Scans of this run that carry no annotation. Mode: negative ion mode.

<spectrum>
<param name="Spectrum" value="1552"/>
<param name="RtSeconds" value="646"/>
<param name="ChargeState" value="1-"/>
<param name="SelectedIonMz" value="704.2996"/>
<mz_array>126.904 312.290 577.398 641.575 642.577 643.579 644.552 644.578</mz_array>
<intensity_array>2815 2102 987 1792 10000 4131 1207 2522</intensity_array>
</spectrum>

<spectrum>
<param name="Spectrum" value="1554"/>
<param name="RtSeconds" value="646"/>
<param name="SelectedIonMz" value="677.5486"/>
<mz_array>126.905</mz_array>
<intensity_array>10000</intensity_array>
</spectrum>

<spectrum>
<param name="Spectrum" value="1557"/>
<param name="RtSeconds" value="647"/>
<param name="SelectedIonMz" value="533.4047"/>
<mz_array>126.905 473.386 474.388 475.387</mz_array>
<intensity_array>263 10000 3689 641</intensity_array>
</spectrum>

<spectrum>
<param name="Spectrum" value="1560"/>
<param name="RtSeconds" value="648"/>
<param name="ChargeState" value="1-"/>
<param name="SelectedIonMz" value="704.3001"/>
<mz_array>126.905 312.290 327.268 439.418 576.396 578.396 641.584 642.575 643.578 644.578 644.601</mz_array>
<intensity_array>2725 2783 759 992 1556 914 1187 10000 5293 1401 817</intensity_array>
</spectrum>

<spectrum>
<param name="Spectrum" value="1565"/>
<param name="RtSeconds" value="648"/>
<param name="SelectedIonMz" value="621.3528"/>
<mz_array>283.067 283.075 285.070 533.372 541.405 541.427 542.435 603.451 621.354</mz_array>
<intensity_array>2930 3884 4778 3950 4841 10000 2612 3567 8345</intensity_array>
</spectrum>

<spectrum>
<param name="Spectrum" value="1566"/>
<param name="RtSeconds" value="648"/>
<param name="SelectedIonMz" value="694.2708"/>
<mz_array>126.905 218.830 533.338</mz_array>
<intensity_array>10000 6270 7964</intensity_array>
</spectrum>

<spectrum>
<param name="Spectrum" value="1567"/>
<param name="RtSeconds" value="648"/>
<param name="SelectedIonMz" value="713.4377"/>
<mz_array>162.981 713.432</mz_array>
<intensity_array>1666 10000</intensity_array>
</spectrum>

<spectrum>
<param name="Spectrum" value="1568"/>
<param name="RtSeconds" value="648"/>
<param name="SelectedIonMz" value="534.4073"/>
<mz_array>126.904 473.334 473.385 474.388 475.387 476.384</mz_array>
<intensity_array>872 207 10000 4802 1499 319</intensity_array>
</spectrum>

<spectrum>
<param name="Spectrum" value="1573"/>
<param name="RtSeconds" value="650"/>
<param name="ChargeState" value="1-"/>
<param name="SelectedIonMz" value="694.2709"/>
<mz_array>329.285</mz_array>
<intensity_array>10000</intensity_array>
</spectrum>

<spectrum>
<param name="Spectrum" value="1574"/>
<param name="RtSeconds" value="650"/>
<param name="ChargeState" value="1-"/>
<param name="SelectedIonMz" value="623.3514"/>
<mz_array>126.904 283.072 285.072 293.178 469.440 541.427 542.428 621.345 621.359 623.354</mz_array>
<intensity_array>1708 2764 5488 1666 1666 10000 7197 3008 2966 9717</intensity_array>
</spectrum>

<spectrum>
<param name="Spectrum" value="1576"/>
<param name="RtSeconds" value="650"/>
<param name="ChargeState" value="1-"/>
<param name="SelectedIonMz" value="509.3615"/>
<mz_array>126.906</mz_array>
<intensity_array>10000</intensity_array>
</spectrum>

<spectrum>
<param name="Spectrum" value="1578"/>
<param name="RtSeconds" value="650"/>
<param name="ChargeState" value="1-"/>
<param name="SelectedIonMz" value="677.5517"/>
<mz_array>126.905</mz_array>
<intensity_array>10000</intensity_array>
</spectrum>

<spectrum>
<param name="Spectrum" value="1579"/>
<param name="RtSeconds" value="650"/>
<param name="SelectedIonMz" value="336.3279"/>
<mz_array>335.950 336.327</mz_array>
<intensity_array>356 10000</intensity_array>
</spectrum>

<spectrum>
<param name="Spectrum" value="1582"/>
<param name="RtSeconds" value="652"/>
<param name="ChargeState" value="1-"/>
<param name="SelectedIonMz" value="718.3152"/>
<mz_array>312.291 313.295 578.268</mz_array>
<intensity_array>10000 1633 280</intensity_array>
</spectrum>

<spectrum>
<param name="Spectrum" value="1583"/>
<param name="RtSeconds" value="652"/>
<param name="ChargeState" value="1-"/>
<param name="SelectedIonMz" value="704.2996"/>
<mz_array>126.895 126.904 227.129 312.293 576.390 641.581 642.577 643.574 644.559 644.580 701.540</mz_array>
<intensity_array>676 4316 638 6079 1594 1951 10000 4128 919 1182 657</intensity_array>
</spectrum>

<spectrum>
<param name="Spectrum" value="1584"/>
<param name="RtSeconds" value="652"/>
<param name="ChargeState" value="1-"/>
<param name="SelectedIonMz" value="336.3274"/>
<mz_array>336.327</mz_array>
<intensity_array>10000</intensity_array>
</spectrum>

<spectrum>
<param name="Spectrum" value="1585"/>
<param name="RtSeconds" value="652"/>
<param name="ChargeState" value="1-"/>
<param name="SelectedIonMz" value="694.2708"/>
<mz_array>693.414 694.414</mz_array>
<intensity_array>10000 7061</intensity_array>
</spectrum>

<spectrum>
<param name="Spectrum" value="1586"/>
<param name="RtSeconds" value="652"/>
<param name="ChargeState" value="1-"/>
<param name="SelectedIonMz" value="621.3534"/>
<mz_array>283.071 283.269 285.069 363.185 365.187 469.439 533.373 535.369 541.427 542.411 542.433 603.452 621.352</mz_array>
<intensity_array>4294 778 4636 681 1053 681 1021 600 10000 875 1410 1329 3970</intensity_array>
</spectrum>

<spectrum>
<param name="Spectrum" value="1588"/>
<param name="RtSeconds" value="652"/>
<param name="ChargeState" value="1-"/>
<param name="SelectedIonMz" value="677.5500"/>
<mz_array>126.906</mz_array>
<intensity_array>10000</intensity_array>
</spectrum>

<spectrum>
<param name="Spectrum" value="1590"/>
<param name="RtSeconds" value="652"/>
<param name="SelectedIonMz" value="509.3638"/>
<mz_array>232.921 433.255</mz_array>
<intensity_array>8477 10000</intensity_array>
</spectrum>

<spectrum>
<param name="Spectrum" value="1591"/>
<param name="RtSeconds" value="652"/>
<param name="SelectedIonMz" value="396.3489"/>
<mz_array>336.327</mz_array>
<intensity_array>10000</intensity_array>
</spectrum>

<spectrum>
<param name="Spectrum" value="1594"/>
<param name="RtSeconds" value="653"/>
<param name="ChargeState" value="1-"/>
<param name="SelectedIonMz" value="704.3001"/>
<mz_array>126.906 228.194 256.266 300.252 312.290 313.297 314.295 323.107 331.052 535.337 576.397 578.393 579.375 626.917 641.576 642.530 642.574 643.572 644.568 661.574 702.496 702.552</mz_array>
<intensity_array>6855 1237 2438 1131 6113 2156 1378 1201 1343 1060 883 1484 1166 1025 3391 919 10000 5229 3357 1166 919 1131</intensity_array>
</spectrum>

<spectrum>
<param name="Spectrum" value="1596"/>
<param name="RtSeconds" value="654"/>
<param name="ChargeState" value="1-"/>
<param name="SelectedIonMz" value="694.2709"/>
<mz_array>256.266</mz_array>
<intensity_array>10000</intensity_array>
</spectrum>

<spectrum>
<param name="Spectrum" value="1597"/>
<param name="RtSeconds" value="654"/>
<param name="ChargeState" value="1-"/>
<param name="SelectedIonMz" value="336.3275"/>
<mz_array>336.328</mz_array>
<intensity_array>10000</intensity_array>
</spectrum>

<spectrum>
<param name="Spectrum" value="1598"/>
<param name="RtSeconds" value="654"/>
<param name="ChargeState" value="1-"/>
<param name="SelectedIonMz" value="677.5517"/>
<mz_array>618.476</mz_array>
<intensity_array>10000</intensity_array>
</spectrum>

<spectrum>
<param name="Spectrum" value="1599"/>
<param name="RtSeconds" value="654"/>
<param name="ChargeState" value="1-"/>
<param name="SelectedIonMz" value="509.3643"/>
<mz_array>433.261</mz_array>
<intensity_array>10000</intensity_array>
</spectrum>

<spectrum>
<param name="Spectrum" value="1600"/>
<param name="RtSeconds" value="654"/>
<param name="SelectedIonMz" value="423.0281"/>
<mz_array>224.139</mz_array>
<intensity_array>10000</intensity_array>
</spectrum>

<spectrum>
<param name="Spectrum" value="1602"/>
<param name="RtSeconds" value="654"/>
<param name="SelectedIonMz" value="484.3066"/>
<mz_array>312.295</mz_array>
<intensity_array>10000</intensity_array>
</spectrum>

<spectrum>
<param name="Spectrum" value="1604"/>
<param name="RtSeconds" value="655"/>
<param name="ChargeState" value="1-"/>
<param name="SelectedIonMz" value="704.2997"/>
<mz_array>126.900 296.268 312.291 313.292 315.193 323.102 327.276 409.015 576.393 609.473 640.662 641.578 642.573 643.563 643.840 644.545 644.574 645.572 661.586 702.533 702.571</mz_array>
<intensity_array>1062 544 7744 2228 466 1062 518 570 1658 570 622 3264 10000 3679 622 674 1736 622 674 648 544</intensity_array>
</spectrum>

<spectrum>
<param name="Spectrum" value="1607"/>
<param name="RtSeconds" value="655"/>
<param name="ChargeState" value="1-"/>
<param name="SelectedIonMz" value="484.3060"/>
<mz_array>312.290</mz_array>
<intensity_array>10000</intensity_array>
</spectrum>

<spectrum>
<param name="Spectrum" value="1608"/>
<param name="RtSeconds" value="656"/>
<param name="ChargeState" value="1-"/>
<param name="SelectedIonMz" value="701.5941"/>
<mz_array>126.906 312.293 313.293 362.191 497.280 576.398 641.576 642.577 643.479 643.568</mz_array>
<intensity_array>1262 2079 377 393 293 1101 10000 6621 339 1616</intensity_array>
</spectrum>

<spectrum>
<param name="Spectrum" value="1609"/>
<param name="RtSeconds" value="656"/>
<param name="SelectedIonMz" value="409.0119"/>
<mz_array>389.254 390.257 391.251</mz_array>
<intensity_array>10000 5791 5879</intensity_array>
</spectrum>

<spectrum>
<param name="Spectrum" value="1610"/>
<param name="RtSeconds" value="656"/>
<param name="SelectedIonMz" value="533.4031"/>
<mz_array>473.386 474.389 475.388</mz_array>
<intensity_array>10000 4817 479</intensity_array>
</spectrum>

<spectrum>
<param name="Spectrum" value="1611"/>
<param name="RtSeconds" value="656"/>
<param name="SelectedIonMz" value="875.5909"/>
<mz_array>126.906 875.600</mz_array>
<intensity_array>2300 10000</intensity_array>
</spectrum>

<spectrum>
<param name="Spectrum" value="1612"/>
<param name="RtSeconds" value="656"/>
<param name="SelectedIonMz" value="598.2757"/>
<mz_array>282.981 533.352 534.355 535.354</mz_array>
<intensity_array>737 10000 5176 2812</intensity_array>
</spectrum>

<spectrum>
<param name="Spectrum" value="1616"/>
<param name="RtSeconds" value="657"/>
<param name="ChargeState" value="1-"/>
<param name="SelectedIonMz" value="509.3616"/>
<mz_array>363.187 433.268 434.257</mz_array>
<intensity_array>10000 7308 7497</intensity_array>
</spectrum>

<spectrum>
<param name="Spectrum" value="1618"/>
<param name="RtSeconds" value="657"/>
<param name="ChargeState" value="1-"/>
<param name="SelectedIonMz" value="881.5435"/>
<mz_array>126.906 253.093 301.218 302.221 537.307 538.311</mz_array>
<intensity_array>286 301 10000 2112 770 423</intensity_array>
</spectrum>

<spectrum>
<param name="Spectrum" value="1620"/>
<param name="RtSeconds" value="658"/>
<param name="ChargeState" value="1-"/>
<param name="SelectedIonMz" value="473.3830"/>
<mz_array>219.088 220.090 387.278 457.356 458.355 473.385</mz_array>
<intensity_array>623 403 484 1313 785 10000</intensity_array>
</spectrum>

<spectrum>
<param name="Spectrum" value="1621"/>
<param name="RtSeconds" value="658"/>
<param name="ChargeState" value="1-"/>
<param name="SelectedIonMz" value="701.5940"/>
<mz_array>126.906 264.981 312.294 576.395 639.056 641.572 642.532 642.576 643.574</mz_array>
<intensity_array>1298 209 954 920 209 10000 536 4897 1388</intensity_array>
</spectrum>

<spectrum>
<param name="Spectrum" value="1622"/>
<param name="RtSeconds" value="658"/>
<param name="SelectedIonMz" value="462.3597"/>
<mz_array>105.039 112.041 166.051 184.063 367.358 462.357</mz_array>
<intensity_array>2284 10000 8374 6343 3503 6396</intensity_array>
</spectrum>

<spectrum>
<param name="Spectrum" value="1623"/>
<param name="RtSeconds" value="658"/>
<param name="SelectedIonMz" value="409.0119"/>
<mz_array>312.291 389.257 390.254 407.267</mz_array>
<intensity_array>4285 10000 4211 2932</intensity_array>
</spectrum>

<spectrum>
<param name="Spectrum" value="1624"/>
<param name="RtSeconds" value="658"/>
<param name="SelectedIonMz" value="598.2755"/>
<mz_array>126.902 282.981 533.353 534.353 535.310 535.346 536.352</mz_array>
<intensity_array>756 1283 10000 5098 587 1738 899</intensity_array>
</spectrum>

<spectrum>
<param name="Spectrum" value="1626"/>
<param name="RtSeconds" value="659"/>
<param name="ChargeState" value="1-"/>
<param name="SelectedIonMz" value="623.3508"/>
<mz_array>204.152 220.146 232.147 283.070 284.071 285.069 286.073 469.441 470.446 485.435 513.429 514.435 541.427 542.379 542.429 543.437 621.353 623.353</mz_array>
<intensity_array>305 232 333 3967 616 4854 526 1062 328 277 463 412 10000 209 4939 1175 3418 7417</intensity_array>
</spectrum>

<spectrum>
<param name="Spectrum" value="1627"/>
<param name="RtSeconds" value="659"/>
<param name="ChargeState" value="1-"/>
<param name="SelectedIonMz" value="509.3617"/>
<mz_array>363.182 364.184 434.266</mz_array>
<intensity_array>7231 10000 7998</intensity_array>
</spectrum>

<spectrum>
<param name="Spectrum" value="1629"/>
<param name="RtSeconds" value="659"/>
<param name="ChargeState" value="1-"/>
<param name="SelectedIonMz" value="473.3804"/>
<mz_array>219.086 387.277 457.342 458.354 473.387</mz_array>
<intensity_array>1141 677 339 392 10000</intensity_array>
</spectrum>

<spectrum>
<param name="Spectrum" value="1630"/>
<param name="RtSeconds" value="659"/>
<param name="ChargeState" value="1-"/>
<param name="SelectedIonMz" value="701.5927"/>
<mz_array>126.905 227.205 312.291 392.261 576.391 641.573 642.575 643.576 644.191</mz_array>
<intensity_array>1207 211 1064 211 379 10000 4785 895 200</intensity_array>
</spectrum>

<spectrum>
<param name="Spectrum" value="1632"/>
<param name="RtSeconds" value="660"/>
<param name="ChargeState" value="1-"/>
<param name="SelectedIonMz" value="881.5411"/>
<mz_array>126.903 253.099 301.193 301.217 302.221 537.306 538.311 821.535</mz_array>
<intensity_array>659 260 260 10000 1727 1045 237 256</intensity_array>
</spectrum>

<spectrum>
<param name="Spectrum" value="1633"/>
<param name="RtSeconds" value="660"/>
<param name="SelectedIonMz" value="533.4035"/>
<mz_array>219.089 312.292 473.385 474.389 475.390</mz_array>
<intensity_array>222 206 10000 4495 977</intensity_array>
</spectrum>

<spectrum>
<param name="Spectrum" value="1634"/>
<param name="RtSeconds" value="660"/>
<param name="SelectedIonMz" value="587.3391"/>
<mz_array>255.228 310.240 406.356 533.351 534.359</mz_array>
<intensity_array>2009 1863 1863 10000 3921</intensity_array>
</spectrum>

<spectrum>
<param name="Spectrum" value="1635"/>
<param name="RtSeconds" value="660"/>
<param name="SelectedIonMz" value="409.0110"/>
<mz_array>283.224 389.254 389.624 390.255</mz_array>
<intensity_array>3008 10000 3496 3416</intensity_array>
</spectrum>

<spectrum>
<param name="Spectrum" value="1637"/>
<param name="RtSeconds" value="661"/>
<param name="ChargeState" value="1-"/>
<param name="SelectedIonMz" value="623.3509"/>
<mz_array>232.148 233.155 283.070 284.074 285.068 286.072 469.440 513.433 541.426 542.430 543.414 543.437 621.354 623.352</mz_array>
<intensity_array>700 474 3333 930 6426 745 1232 394 10000 4534 288 895 2437 6865</intensity_array>
</spectrum>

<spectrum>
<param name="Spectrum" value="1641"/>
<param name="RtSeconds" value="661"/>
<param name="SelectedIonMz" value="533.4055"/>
<mz_array>473.386 474.388 475.387</mz_array>
<intensity_array>10000 3650 944</intensity_array>
</spectrum>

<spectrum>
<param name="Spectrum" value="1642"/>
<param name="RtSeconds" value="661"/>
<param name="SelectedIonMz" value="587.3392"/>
<mz_array>112.983 115.074 255.236 310.243 533.352 534.357 552.461</mz_array>
<intensity_array>4587 2064 2018 2568 10000 7891 1697</intensity_array>
</spectrum>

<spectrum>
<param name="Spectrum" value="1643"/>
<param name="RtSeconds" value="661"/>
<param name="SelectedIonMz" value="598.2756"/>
<mz_array>126.905 282.982 533.353 534.354 535.346 536.356 578.274</mz_array>
<intensity_array>563 994 10000 5557 2275 551 443</intensity_array>
</spectrum>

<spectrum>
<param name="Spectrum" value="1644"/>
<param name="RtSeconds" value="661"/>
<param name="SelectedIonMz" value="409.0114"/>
<mz_array>389.253 390.255</mz_array>
<intensity_array>10000 4062</intensity_array>
</spectrum>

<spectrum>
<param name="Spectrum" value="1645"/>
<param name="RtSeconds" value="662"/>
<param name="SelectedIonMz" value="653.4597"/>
<mz_array>162.983 189.021 312.291 313.293 484.304</mz_array>
<intensity_array>3567 3250 10000 2803 6816</intensity_array>
</spectrum>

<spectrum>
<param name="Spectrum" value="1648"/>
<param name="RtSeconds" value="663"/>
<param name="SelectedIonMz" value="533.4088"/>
<mz_array>219.089 457.358 473.384 474.387 475.387</mz_array>
<intensity_array>275 202 10000 3088 794</intensity_array>
</spectrum>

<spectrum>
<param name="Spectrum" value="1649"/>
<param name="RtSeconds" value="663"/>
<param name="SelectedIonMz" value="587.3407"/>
<mz_array>226.148 255.236 280.024 533.354 534.355</mz_array>
<intensity_array>1417 3716 2069 10000 2644</intensity_array>
</spectrum>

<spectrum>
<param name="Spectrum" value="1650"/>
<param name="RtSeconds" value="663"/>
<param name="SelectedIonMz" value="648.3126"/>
<mz_array>611.335</mz_array>
<intensity_array>10000</intensity_array>
</spectrum>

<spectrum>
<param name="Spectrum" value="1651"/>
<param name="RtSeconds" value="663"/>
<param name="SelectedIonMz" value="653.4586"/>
<mz_array>118.992 312.291 352.288 359.018 484.307</mz_array>
<intensity_array>2971 10000 3333 2681 6377</intensity_array>
</spectrum>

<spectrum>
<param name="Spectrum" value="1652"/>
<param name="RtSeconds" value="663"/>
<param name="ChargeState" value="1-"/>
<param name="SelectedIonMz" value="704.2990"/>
<mz_array>126.906 312.292 313.295 314.296 329.284 576.393 577.388 577.401 578.393 641.553 641.586 642.574 643.571 644.583 702.543</mz_array>
<intensity_array>4919 7568 1794 579 593 3040 781 839 1129 651 999 10000 4702 984 869</intensity_array>
</spectrum>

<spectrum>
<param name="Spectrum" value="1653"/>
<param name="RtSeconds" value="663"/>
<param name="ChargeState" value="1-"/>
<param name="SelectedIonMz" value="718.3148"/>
<mz_array>312.291 313.295 314.296 578.265</mz_array>
<intensity_array>10000 2062 214 220</intensity_array>
</spectrum>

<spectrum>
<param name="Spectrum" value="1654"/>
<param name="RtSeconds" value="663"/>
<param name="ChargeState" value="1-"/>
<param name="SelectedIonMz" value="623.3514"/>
<mz_array>198.867 232.147 233.153 241.217 245.156 246.160 283.070 284.076 285.069 285.250 286.071 309.069 469.438 470.436 470.486 502.303 513.426 541.427 542.428 543.429 621.352 623.352</mz_array>
<intensity_array>267 709 575 294 435 261 3787 515 6812 247 1003 247 923 408 267 281 368 10000 6089 762 4387 7119</intensity_array>
</spectrum>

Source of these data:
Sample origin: Asparagopsis taxiformis
Instrument: Bruker timsTOF
Sample: extract: crude extract; time: Fall; sampling year: 2022; material: gametophyte thalli; chromatography: Reversed phase; Phenomenex Kinetex C18 (50 x 2.1mm,1.7um); fractiontype: Crude
Dataset: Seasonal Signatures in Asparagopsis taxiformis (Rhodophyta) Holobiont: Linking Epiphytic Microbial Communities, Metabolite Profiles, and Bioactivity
